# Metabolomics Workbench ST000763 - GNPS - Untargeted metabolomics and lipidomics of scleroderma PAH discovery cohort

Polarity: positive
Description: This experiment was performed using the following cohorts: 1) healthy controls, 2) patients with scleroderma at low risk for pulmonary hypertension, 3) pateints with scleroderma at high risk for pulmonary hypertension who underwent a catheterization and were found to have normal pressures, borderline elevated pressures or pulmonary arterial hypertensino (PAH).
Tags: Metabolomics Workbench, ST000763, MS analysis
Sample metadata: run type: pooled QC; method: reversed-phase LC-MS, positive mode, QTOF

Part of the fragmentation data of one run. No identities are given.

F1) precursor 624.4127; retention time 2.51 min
m/z|I(rel)
624.4083|1.00
607.4977|0.03
607.4733|0.04
607.4465|0.03
606.4210|0.03
606.3775|0.07
571.4736|0.03
571.4498|0.06
564.3616|0.03
564.1755|0.01
562.3265|0.03
561.4968|0.01
561.3446|0.03
520.2697|0.02
465.2373|0.01
221.0819|0.02
186.0737|0.02
185.0789|0.02
184.0735|0.09
88.1124|0.02
59.0635|0.16

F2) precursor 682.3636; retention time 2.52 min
m/z|I(rel)
682.3615|1.00
680.1847|0.01
637.3036|0.28
581.2405|0.15
525.1796|0.03
393.0843|0.01
337.0197|0.01

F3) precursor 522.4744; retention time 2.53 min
m/z|I(rel)
522.4682|1.00
505.4324|0.03
505.4098|0.06
505.2287|0.09
504.4144|0.06
504.3589|0.02
504.3351|0.03
487.3705|0.03
469.3958|0.05
435.2580|0.02
435.1534|0.02
379.0984|0.02
379.0902|0.04
377.0868|0.02
202.1629|0.02
184.0712|0.17
124.9994|0.02
104.1069|0.02
88.1138|0.46

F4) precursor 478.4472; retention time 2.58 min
m/z|I(rel)
478.4436|1.00
461.2831|0.05
443.3535|0.02
418.2443|0.02
418.1989|0.07
401.2461|0.01
377.1764|0.01
201.1376|0.01
88.1131|0.63

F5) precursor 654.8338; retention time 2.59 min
m/z|I(rel)
654.8292|0.03
638.3071|0.89
637.3025|1.00
582.2449|0.27
581.2408|0.56
526.1829|0.07
525.1791|0.16
469.1158|0.03
393.0847|0.05
337.0228|0.06

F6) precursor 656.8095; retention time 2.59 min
m/z|I(rel)
656.8065|0.28
654.3301|0.13
648.2924|0.04
640.3143|0.27
639.3094|0.91
638.3101|0.08
637.3035|1.00
584.2501|0.06
583.2470|0.33
582.2435|0.10
581.2399|0.36
527.1842|0.08
526.1797|0.04
525.1794|0.09
394.0918|0.02
393.0877|0.02
337.0221|0.04

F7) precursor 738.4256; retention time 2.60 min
m/z|I(rel)
738.4191|1.00
736.0582|0.01
659.2850|0.01
637.2994|0.16
581.2419|0.05
525.1828|0.01
102.1286|0.29
102.0926|0.01
101.1085|0.02

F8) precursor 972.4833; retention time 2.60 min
m/z|I(rel)
972.4788|0.23
655.3352|0.03
654.3306|0.35
638.3087|0.12
637.3026|1.00
581.2415|0.19
525.1780|0.03

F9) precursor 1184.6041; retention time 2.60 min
m/z|I(rel)
1184.5933|0.38
654.3309|0.03
637.3037|0.08
548.2981|0.11
531.2725|1.00
411.1806|0.03
397.2012|0.06
119.0857|0.03

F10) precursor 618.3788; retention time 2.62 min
m/z|I(rel)
618.3764|1.00
559.1693|0.03
531.2716|0.04
397.2028|0.01
340.2545|0.01
339.2494|0.01
338.2343|0.01
337.2331|0.01
119.0840|0.01
88.1133|0.34

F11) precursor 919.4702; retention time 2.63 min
m/z|I(rel)
919.4753|0.05
659.2797|0.02
655.3441|0.03
654.3333|0.18
638.3062|0.28
637.3021|1.00
582.2423|0.07
581.2424|0.19
548.3105|0.03
548.2881|0.03
532.2710|0.04
531.2729|0.73
525.1793|0.04
397.1982|0.05
307.1192|0.02
263.1284|0.02
119.0848|0.03

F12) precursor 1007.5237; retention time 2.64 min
m/z|I(rel)
1007.5193|0.18
947.5098|0.21
946.4993|0.03
725.4069|0.07
724.4034|0.81
695.3525|0.02
682.3545|0.04
655.3364|0.04
654.3295|0.27
638.3033|0.14
637.3035|1.00
582.2485|0.02
581.2383|0.13
371.3034|0.06
370.3000|0.13
369.2965|0.14
354.3441|0.02
88.1135|0.04

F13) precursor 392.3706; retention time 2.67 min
m/z|I(rel)
392.3749|1.00
375.3053|0.01
375.2520|0.03
357.3014|0.06
350.2041|0.01
347.3259|0.05
309.1913|0.01
309.1566|0.02
308.1660|0.01
280.1643|0.04
279.1584|0.02
271.9420|0.03
262.1561|0.01
261.1538|0.01
261.1299|0.01
168.0348|0.06
167.0314|0.06
151.0961|0.11
150.0270|0.21
149.0224|0.38
133.0898|0.01
121.0311|0.01
113.1320|0.01
89.0661|0.01
71.0877|0.02

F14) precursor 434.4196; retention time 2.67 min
m/z|I(rel)
434.4210|0.93
417.3171|0.03
417.2802|0.07
417.2136|0.09
399.2981|0.04
374.2356|0.07
88.1121|1.00

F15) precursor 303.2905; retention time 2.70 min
m/z|I(rel)
261.1794|0.91
226.1231|0.21
220.1079|0.63
165.0924|0.36
138.9726|1.00
107.0736|0.95
95.0834|0.28
89.0636|0.80
88.1109|0.20
59.0677|0.11
59.0623|0.22

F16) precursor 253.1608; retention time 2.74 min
m/z|I(rel)
236.1754|0.51
211.1678|0.16
211.1592|0.48
211.1089|0.64
169.1166|1.00
169.1077|0.71
168.1176|0.43
152.0772|0.54
132.8872|0.25
127.0838|0.93
84.0880|0.10
84.0796|0.20

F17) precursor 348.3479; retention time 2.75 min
m/z|I(rel)
348.3461|1.00
331.2800|0.16
331.2619|0.03
330.9996|0.16
313.2758|0.12
306.1696|0.02
252.9965|0.08
176.9859|0.02
174.9938|0.07
133.0670|0.04
123.1202|0.02
113.0678|0.01
113.0597|0.04
107.0724|0.04
98.9894|0.03
98.9837|0.05
85.1077|0.02
71.0873|0.01

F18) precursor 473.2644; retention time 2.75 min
m/z|I(rel)
473.2614|1.00
456.2654|0.12
413.2805|0.05
413.2575|0.05
306.1989|0.06
305.1814|0.01
173.0973|0.02
145.0971|0.06
59.0625|0.15

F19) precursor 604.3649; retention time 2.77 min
m/z|I(rel)
604.3587|1.00
569.4277|0.02
531.2745|0.15
517.2689|0.01
397.2093|0.01
323.2830|0.01
263.1298|0.01
261.1459|0.01
261.1162|0.01
147.1183|0.01
133.0599|0.01
119.0865|0.04
88.1134|0.01
74.0981|0.19

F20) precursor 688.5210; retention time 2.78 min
m/z|I(rel)
688.5206|1.00
671.5034|0.08
653.4547|0.03
643.3735|0.01
629.3970|0.01
629.3563|0.01
629.2484|0.01
628.4006|0.01
625.5051|0.06
555.2736|0.02
554.2862|0.01
554.2568|0.01
554.2347|0.01
553.2616|0.01
531.2845|0.01
503.3058|0.14
405.2813|0.01
369.2093|0.01
317.2745|0.01
252.1191|0.01
221.1469|0.02
184.0751|0.12
177.1052|0.02
158.1556|0.01
157.0862|0.01
133.0867|0.03
89.0674|0.01
89.0585|0.01

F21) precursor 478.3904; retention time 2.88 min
m/z|I(rel)
443.3931|0.03
443.3553|0.03
88.1135|1.00

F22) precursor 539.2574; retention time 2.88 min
m/z|I(rel)
539.2530|1.00
537.5566|0.01
522.4282|0.02
504.4206|0.01
504.3984|0.01
483.1893|0.11
373.0971|0.01
253.1197|0.04
243.0866|0.01
231.0761|0.06
223.0648|0.01
175.0165|0.08
159.0802|0.24
147.0841|0.01
145.0635|0.02
144.0570|0.02
141.0712|0.01
131.0843|0.04
131.0486|0.01
121.0693|0.01
115.0542|0.01
107.0522|0.03
77.0421|0.01

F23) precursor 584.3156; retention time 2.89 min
m/z|I(rel)
584.3113|1.00
539.2546|0.88
483.1933|0.10
253.1244|0.04
231.0770|0.06
175.0130|0.05
159.0796|0.19
107.0485|0.03

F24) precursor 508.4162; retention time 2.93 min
m/z|I(rel)
508.4203|1.00
491.4057|0.06
491.2847|0.10
473.3701|0.03
450.3856|0.03
421.2489|0.03
229.0021|0.03
184.0798|0.04
177.1162|0.02
133.0877|0.04
133.0774|0.01
131.0693|0.01
89.0624|0.04
88.1130|0.02

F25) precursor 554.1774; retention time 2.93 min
m/z|I(rel)
554.1744|0.23
537.1509|0.08
519.1362|0.06
445.1211|0.02
429.0869|0.02
420.1845|0.04
419.1908|0.02
371.1022|1.00
355.0710|0.68
341.0122|0.03
297.0830|0.07
281.0522|0.24
266.9985|0.22
223.0634|0.26
207.0311|0.11

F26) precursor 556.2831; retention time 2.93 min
m/z|I(rel)
539.4246|0.04
539.2543|0.44
539.1431|0.14
521.1395|0.09
505.1021|0.03
483.1924|0.05
447.1210|0.03
373.0991|1.00
372.1017|0.24
371.2281|0.02
371.1029|0.31
357.0685|0.68
356.0682|0.15
355.0697|0.27
343.0124|0.04
299.0774|0.07
298.0818|0.03
297.0781|0.04
283.0481|0.13
282.0531|0.05
281.0483|0.11
268.9941|0.14
267.9978|0.07
266.9985|0.12
231.0815|0.02
225.0611|0.14
224.0619|0.06
223.0620|0.19
209.0290|0.06
208.0336|0.04
207.0324|0.07
175.0163|0.03
159.0799|0.09
73.0474|0.03

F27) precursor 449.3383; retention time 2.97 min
m/z|I(rel)
449.3445|1.00
432.3521|0.02
431.3438|0.01
431.3278|0.04
431.2274|0.01
413.3044|0.01
413.2829|0.02
403.2404|0.03
366.1885|0.06
348.2280|0.02
348.1885|0.02
318.1987|0.01
265.1258|0.02
179.1194|0.01
109.0988|0.01
88.1150|0.02
59.0630|0.31

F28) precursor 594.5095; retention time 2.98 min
m/z|I(rel)
594.5029|0.21
577.4797|0.53
559.4684|1.00
541.4608|0.24
523.4521|0.12
477.3994|0.03
449.3611|0.04
405.3748|0.05
391.3554|0.09
279.2300|0.05
88.1137|0.02

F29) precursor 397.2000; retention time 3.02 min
m/z|I(rel)
397.1944|1.00
316.2998|0.32
263.1373|0.12
263.1245|0.45
187.1120|0.02
155.0327|0.04
142.0846|0.06
135.0806|0.09
133.0651|0.13
119.0854|0.72
107.0878|0.13
91.0563|0.05
88.1180|0.02
88.1108|0.05

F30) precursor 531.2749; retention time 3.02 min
m/z|I(rel)
531.2750|1.00
411.1795|0.07
397.2019|0.11
307.1175|0.04
279.1201|0.01
263.1274|0.09
243.1024|0.02
235.1485|0.03
135.0808|0.01
133.0655|0.10
129.0568|0.01
119.0860|0.47
117.0708|0.01

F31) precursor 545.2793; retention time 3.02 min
m/z|I(rel)
545.2828|0.54
435.1682|1.00
379.1061|0.12
229.0020|0.32
183.0428|0.11
165.0303|0.05

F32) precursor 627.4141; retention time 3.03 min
m/z|I(rel)
627.4106|0.65
610.4026|0.12
434.3783|0.05
434.3617|0.03
219.1747|1.00
203.1434|0.02

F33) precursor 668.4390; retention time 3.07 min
m/z|I(rel)
668.4371|1.00
651.3586|0.05
651.3250|0.16
651.1600|0.04
650.4352|0.05
623.2867|0.13
615.5132|0.03
615.1736|0.03
609.3849|0.04
608.5078|0.76
608.3940|0.08
608.1869|0.04
607.5173|0.07
607.4933|0.05
605.4906|0.03
595.2635|0.03
583.3753|0.03
491.3601|0.04
415.2141|0.03
384.2491|0.06
383.2477|0.05
367.2764|0.02
341.2267|0.02
329.1379|0.03
324.2276|0.56
324.1891|0.04
323.2268|0.60
310.2166|0.37
309.2140|0.42
278.1663|0.03
59.0632|0.07

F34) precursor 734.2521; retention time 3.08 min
m/z|I(rel)
734.2499|0.10
717.3662|0.02
674.5176|0.04
674.2272|0.25
674.1840|0.08
656.1672|0.03
638.1555|0.47
632.1694|0.02
616.1785|1.00
614.1728|0.02
594.1688|0.08
521.1365|0.02

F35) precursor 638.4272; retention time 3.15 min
m/z|I(rel)
638.4263|1.00
621.4316|0.01
621.3107|0.13
620.2957|0.01
603.5120|0.01
593.3606|0.06
593.3388|0.01
582.2851|0.01
582.2352|0.03
565.2467|0.01
565.2182|0.01
553.2444|0.01
526.1815|0.01
475.3111|0.01
419.2436|0.01
363.1726|0.02
184.0775|0.01
59.0628|0.11

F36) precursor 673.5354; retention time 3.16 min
m/z|I(rel)
673.5331|0.69
613.5024|0.04
389.2629|0.05
367.2821|0.16
329.2430|1.00

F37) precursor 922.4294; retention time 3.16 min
m/z|I(rel)
922.4274|1.00
656.1709|0.05
638.1574|0.80
594.1675|0.10
521.1423|0.04

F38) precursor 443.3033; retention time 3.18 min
m/z|I(rel)
383.2473|0.20
341.2361|0.02
323.2264|1.00
309.2104|0.28

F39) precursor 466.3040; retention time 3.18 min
m/z|I(rel)
449.2717|0.41
431.3046|0.09
431.2624|1.00
429.8929|0.06
406.2303|0.28
406.2130|0.04
405.2122|0.04
403.3519|0.19
393.0683|0.02
324.2258|0.03
324.2108|0.04
323.2243|0.07
296.1282|0.05
253.2503|0.08
127.0866|0.03
81.0713|0.04
67.0550|0.02

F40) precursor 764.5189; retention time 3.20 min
m/z|I(rel)
764.5157|1.00
762.0814|0.02
747.4843|0.02
728.5488|0.08
706.5094|0.07
706.4738|0.05
705.4870|0.02
705.4657|0.02
705.4225|0.03
705.3832|0.03
704.4761|0.20
704.4275|0.02
704.2628|0.02
668.5251|0.11
654.5056|0.06
636.5054|0.03
636.4721|0.02
617.1778|0.24
617.1518|0.04
613.2814|0.05
602.3582|0.06
597.2869|0.09
579.5465|0.02
579.5313|0.07
480.3350|0.02
480.2367|0.03
480.2155|0.03
463.2385|0.04
447.2174|0.07
402.2764|0.02
401.2542|0.02
383.2455|0.04
367.2856|0.02
313.1371|0.04
309.2086|0.04
133.0635|0.02
